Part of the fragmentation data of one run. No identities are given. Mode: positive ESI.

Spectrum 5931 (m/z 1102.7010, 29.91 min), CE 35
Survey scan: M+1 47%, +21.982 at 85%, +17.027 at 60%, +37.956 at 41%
mass | Abundance
339.192 | 47
391.362 | 44
485.273 | 169
486.262 | 173
487.245 | 69
504.366 | 41
559.173 | 33
607.338 | 66
608.413 | 46
633.258 | 46
638.244 | 33
647.317 | 201
648.287 | 325
665.264 | 627
666.282 | 999
835.315 | 33
892.654 | 42
893.336 | 89
971.510 | 58
989.023 | 33
1044.453 | 201
1074.386 | 63
1084.547 | 484

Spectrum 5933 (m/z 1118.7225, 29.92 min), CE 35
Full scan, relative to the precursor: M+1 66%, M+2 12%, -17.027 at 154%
mass | Abundance
713.093 | 999
1033.575 | 524
1082.414 | 278

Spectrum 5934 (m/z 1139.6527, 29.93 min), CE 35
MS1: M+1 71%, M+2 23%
mass | Abundance
1010.492 | 50
1081.532 | 999
1121.572 | 362

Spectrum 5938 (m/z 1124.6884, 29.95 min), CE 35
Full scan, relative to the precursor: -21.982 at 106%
mass | Abundance
994.538 | 32
995.538 | 74
1038.594 | 40
1065.723 | 389
1066.652 | 999
1067.639 | 35
1096.643 | 40
1105.741 | 87
1106.666 | 248

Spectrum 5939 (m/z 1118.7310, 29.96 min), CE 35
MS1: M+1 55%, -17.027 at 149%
mass | Abundance
794.140 | 322
794.771 | 999
824.871 | 444
1060.747 | 230

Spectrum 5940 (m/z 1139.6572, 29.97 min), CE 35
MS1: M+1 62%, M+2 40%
mass | Abundance
1010.576 | 40
1081.515 | 999
1082.554 | 40
1111.563 | 30
1121.526 | 356

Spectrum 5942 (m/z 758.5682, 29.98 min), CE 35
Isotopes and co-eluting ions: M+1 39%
mass | Abundance
280.892 | 90
399.356 | 94
443.321 | 98
450.201 | 79
476.177 | 41
478.336 | 345
496.316 | 524
502.439 | 999
521.122 | 107
553.440 | 135
559.665 | 155
582.363 | 47
616.238 | 59
654.528 | 132
660.499 | 51
681.734 | 60
686.091 | 87
704.369 | 143
729.357 | 47
740.649 | 41

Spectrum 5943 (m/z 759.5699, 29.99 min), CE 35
mass | Abundance
265.212 | 87
266.085 | 53
429.504 | 81
443.440 | 89
478.549 | 326
496.312 | 999
497.669 | 165
502.361 | 541
503.474 | 737
523.400 | 83
531.602 | 128
578.790 | 58
583.487 | 130
591.651 | 63
596.956 | 444
625.453 | 72
668.094 | 56
699.293 | 85
703.749 | 512
724.406 | 113
740.867 | 699
741.516 | 422

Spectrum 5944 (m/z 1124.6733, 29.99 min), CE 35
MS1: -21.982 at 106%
mass | Abundance
994.511 | 31
995.551 | 62
1038.642 | 44
1065.582 | 345
1066.603 | 999
1105.746 | 110
1106.636 | 235

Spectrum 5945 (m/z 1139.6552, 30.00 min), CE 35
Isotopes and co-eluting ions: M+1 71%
mass | Abundance
1010.513 | 31
1081.554 | 999
1082.562 | 36
1121.587 | 397

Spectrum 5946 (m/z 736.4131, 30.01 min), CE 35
mass | Abundance
522.922 | 32
533.719 | 128
536.031 | 40
546.132 | 66
556.604 | 85
574.454 | 32
587.555 | 88
638.471 | 79
658.019 | 40
666.238 | 334
671.345 | 69
673.557 | 121
680.001 | 999
683.924 | 72
699.703 | 99
700.404 | 56
715.064 | 190

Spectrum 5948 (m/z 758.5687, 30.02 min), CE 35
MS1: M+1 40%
mass | Abundance
281.129 | 238
324.964 | 123
387.083 | 101
443.271 | 93
478.655 | 446
496.361 | 714
502.477 | 221
520.541 | 212
566.260 | 171
569.913 | 101
573.827 | 114
596.202 | 694
617.663 | 74
638.541 | 159
658.984 | 206
686.884 | 114
707.942 | 68
740.072 | 999

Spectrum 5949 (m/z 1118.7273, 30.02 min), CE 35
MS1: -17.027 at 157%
mass | Abundance
609.339 | 281
614.268 | 192
682.011 | 497
786.637 | 131
793.421 | 208
869.686 | 999
955.840 | 246
956.523 | 595

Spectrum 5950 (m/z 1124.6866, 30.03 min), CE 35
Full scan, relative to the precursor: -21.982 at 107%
mass | Abundance
995.603 | 70
1038.526 | 35
1065.761 | 437
1066.625 | 999
1067.593 | 40
1096.605 | 36
1105.792 | 86
1106.632 | 229

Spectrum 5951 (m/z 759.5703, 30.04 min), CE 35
mass | Abundance
281.060 | 207
282.121 | 271
327.070 | 398
351.998 | 121
429.008 | 380
435.901 | 303
478.260 | 363
479.246 | 608
495.436 | 246
496.816 | 999
497.682 | 414
502.477 | 672
503.467 | 434
571.211 | 386
576.603 | 560
583.377 | 430
609.593 | 375
663.486 | 133
699.026 | 572
705.832 | 337
714.129 | 157
741.249 | 759

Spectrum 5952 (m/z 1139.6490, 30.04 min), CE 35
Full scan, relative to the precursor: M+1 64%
mass | Abundance
1010.573 | 47
1053.569 | 31
1081.577 | 999
1111.510 | 41
1121.574 | 450

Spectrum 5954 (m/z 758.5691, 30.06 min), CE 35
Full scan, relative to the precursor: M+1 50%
mass | Abundance
281.223 | 564
415.211 | 53
421.215 | 153
478.485 | 999
496.308 | 698
502.261 | 647
520.286 | 316
566.402 | 142
575.105 | 191
580.396 | 174
595.898 | 378
617.382 | 861
687.227 | 219
713.368 | 429
717.189 | 364
736.591 | 202
740.455 | 341

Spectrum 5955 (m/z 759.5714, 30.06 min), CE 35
mass | Abundance
281.263 | 138
282.181 | 105
341.319 | 74
367.347 | 40
416.398 | 448
429.122 | 68
439.415 | 268
448.462 | 239
479.318 | 183
495.384 | 188
496.497 | 318
497.595 | 74
502.492 | 631
503.543 | 999
545.270 | 258
576.077 | 124
579.125 | 547
591.103 | 303
610.012 | 410
647.257 | 71
663.875 | 301
673.085 | 79
698.648 | 162
741.770 | 310
743.168 | 162

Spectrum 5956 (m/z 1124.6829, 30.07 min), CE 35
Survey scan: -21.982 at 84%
mass | Abundance
994.595 | 50
995.572 | 66
1038.614 | 41
1065.571 | 545
1066.590 | 999
1096.599 | 38
1105.738 | 162
1106.620 | 226

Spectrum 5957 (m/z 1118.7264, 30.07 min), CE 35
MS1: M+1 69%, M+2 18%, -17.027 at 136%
mass | Abundance
485.184 | 500
682.471 | 569
794.125 | 889
954.119 | 999
956.217 | 674
1082.634 | 507

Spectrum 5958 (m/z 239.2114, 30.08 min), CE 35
mass | Abundance
83.118 | 31
98.072 | 98
109.088 | 116
123.068 | 47
133.060 | 310
146.090 | 95
154.198 | 83
160.132 | 43
167.184 | 66
175.955 | 56
179.147 | 115
181.092 | 250
182.959 | 164
193.098 | 400
194.818 | 89
201.926 | 376
203.059 | 374
208.217 | 297
211.241 | 186
218.866 | 65
221.183 | 999
221.969 | 57
230.733 | 102

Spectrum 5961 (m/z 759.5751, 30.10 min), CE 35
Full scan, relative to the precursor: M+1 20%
mass | Abundance
249.192 | 207
264.961 | 125
280.886 | 295
282.009 | 526
341.049 | 205
371.965 | 286
429.224 | 91
484.073 | 178
485.230 | 198
496.480 | 999
503.277 | 284
515.703 | 188
519.741 | 165
545.320 | 66
565.487 | 218
574.501 | 379
579.174 | 265
587.210 | 60
616.263 | 353
654.419 | 106
722.143 | 280
723.472 | 295
741.765 | 608
754.561 | 282

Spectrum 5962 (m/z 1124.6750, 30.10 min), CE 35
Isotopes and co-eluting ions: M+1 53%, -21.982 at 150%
mass | Abundance
995.545 | 62
1038.612 | 37
1065.755 | 346
1066.662 | 999
1105.769 | 74
1106.654 | 243

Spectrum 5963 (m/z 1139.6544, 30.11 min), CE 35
mass | Abundance
1010.473 | 36
1081.528 | 999
1082.590 | 42
1111.599 | 31
1121.581 | 389

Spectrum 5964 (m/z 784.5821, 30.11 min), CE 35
mass | Abundance
350.703 | 632
522.077 | 338
621.175 | 654
621.968 | 463
629.293 | 407
643.353 | 454
709.665 | 244
736.862 | 294
740.924 | 395
766.802 | 159
775.037 | 999

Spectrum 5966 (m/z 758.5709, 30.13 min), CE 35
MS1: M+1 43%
mass | Abundance
281.136 | 434
302.847 | 171
341.033 | 436
429.254 | 522
478.352 | 999
496.309 | 501
502.491 | 987
520.127 | 45
531.588 | 237
544.405 | 186
560.243 | 307
573.699 | 69
575.889 | 50
578.014 | 40
596.442 | 50
600.791 | 165
612.322 | 104
617.570 | 55
660.281 | 69
714.282 | 402
740.738 | 246

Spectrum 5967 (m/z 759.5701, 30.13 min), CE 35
mass | Abundance
267.252 | 217
281.288 | 222
282.053 | 73
478.361 | 583
496.237 | 83
497.586 | 429
499.173 | 308
502.375 | 89
503.470 | 283
506.976 | 267
511.161 | 264
565.114 | 262
579.185 | 138
605.141 | 206
608.467 | 407
610.518 | 146
627.204 | 690
629.553 | 182
637.347 | 343
648.540 | 93
660.738 | 178
681.843 | 898
713.651 | 80
714.974 | 999
741.181 | 553

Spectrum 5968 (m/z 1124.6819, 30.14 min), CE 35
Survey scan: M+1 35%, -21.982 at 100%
mass | Abundance
995.667 | 71
1038.564 | 34
1065.640 | 308
1066.624 | 999
1096.722 | 37
1105.806 | 85
1106.624 | 237

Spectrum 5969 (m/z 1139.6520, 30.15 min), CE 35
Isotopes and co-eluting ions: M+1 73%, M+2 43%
mass | Abundance
1010.518 | 42
1053.473 | 33
1081.586 | 999
1121.567 | 392

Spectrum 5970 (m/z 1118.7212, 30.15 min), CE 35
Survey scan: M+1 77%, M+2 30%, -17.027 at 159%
mass | Abundance
664.389 | 289
794.039 | 999
1075.414 | 415

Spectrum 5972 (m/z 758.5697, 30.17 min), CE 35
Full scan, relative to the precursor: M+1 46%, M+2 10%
mass | Abundance
265.149 | 236
281.324 | 595
313.243 | 49
411.867 | 362
415.063 | 125
433.108 | 158
463.128 | 157
496.558 | 999
502.480 | 873
504.616 | 271
510.447 | 217
520.101 | 194
573.120 | 102
629.184 | 113
662.457 | 571
667.549 | 86
740.716 | 59

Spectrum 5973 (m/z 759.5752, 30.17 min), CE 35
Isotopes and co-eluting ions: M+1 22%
mass | Abundance
249.954 | 155
281.084 | 387
298.343 | 88
313.385 | 126
331.232 | 401
415.027 | 50
423.097 | 182
428.824 | 87
478.296 | 123
479.195 | 111
497.157 | 466
502.486 | 705
503.522 | 999
515.414 | 50
523.302 | 55
527.458 | 290
533.569 | 79
544.946 | 182
548.161 | 189
567.412 | 152
574.387 | 88
575.691 | 48
609.561 | 240
617.132 | 75
644.390 | 47
698.175 | 46
723.257 | 380
740.989 | 97
741.667 | 219

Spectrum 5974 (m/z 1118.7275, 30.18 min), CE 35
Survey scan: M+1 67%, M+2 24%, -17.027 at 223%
mass | Abundance
437.288 | 172
740.830 | 413
896.642 | 999
956.699 | 312
973.960 | 457
1100.111 | 219

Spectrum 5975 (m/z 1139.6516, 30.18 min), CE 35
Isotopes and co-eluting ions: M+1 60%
mass | Abundance
1010.518 | 46
1081.587 | 999
1082.495 | 39
1111.618 | 33
1121.585 | 379

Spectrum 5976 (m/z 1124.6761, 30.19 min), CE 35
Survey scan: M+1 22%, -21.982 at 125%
mass | Abundance
994.561 | 38
995.555 | 69
1038.631 | 35
1065.558 | 370
1066.597 | 999
1096.680 | 33
1105.569 | 64
1106.612 | 262

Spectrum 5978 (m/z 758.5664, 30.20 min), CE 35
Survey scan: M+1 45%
mass | Abundance
281.097 | 222
442.890 | 105
478.399 | 595
495.838 | 59
496.452 | 769
502.246 | 999
520.239 | 35
532.604 | 51
573.280 | 121
575.238 | 305
607.688 | 208
666.749 | 50
677.036 | 54
697.356 | 179
702.520 | 143
712.832 | 356
722.666 | 56
740.184 | 38
747.742 | 66

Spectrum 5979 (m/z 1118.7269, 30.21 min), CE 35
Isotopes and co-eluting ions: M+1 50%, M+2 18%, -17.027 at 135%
mass | Abundance
434.168 | 705
590.048 | 440
863.100 | 358
1086.523 | 999

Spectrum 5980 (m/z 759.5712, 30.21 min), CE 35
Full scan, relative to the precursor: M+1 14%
mass | Abundance
325.348 | 627
326.122 | 108
347.151 | 561
460.482 | 367
496.562 | 311
497.320 | 723
502.545 | 613
521.160 | 870
618.456 | 458
643.445 | 999
654.581 | 188
668.923 | 719
723.606 | 705
739.609 | 597

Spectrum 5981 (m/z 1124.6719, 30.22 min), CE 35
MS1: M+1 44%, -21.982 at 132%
mass | Abundance
995.685 | 79
1038.624 | 40
1065.706 | 282
1066.583 | 999
1096.698 | 35
1105.831 | 65
1106.669 | 249

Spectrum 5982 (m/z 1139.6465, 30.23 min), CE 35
mass | Abundance
1010.444 | 36
1053.571 | 36
1081.562 | 999
1082.691 | 58
1111.522 | 31
1121.566 | 370

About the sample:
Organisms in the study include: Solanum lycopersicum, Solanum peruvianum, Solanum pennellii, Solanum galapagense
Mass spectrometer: LTQ-FT (Thermo Fisher Scientific)
This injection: tissue: fruit; cultivar: LA1408; organism: Solanum galapagense
Title: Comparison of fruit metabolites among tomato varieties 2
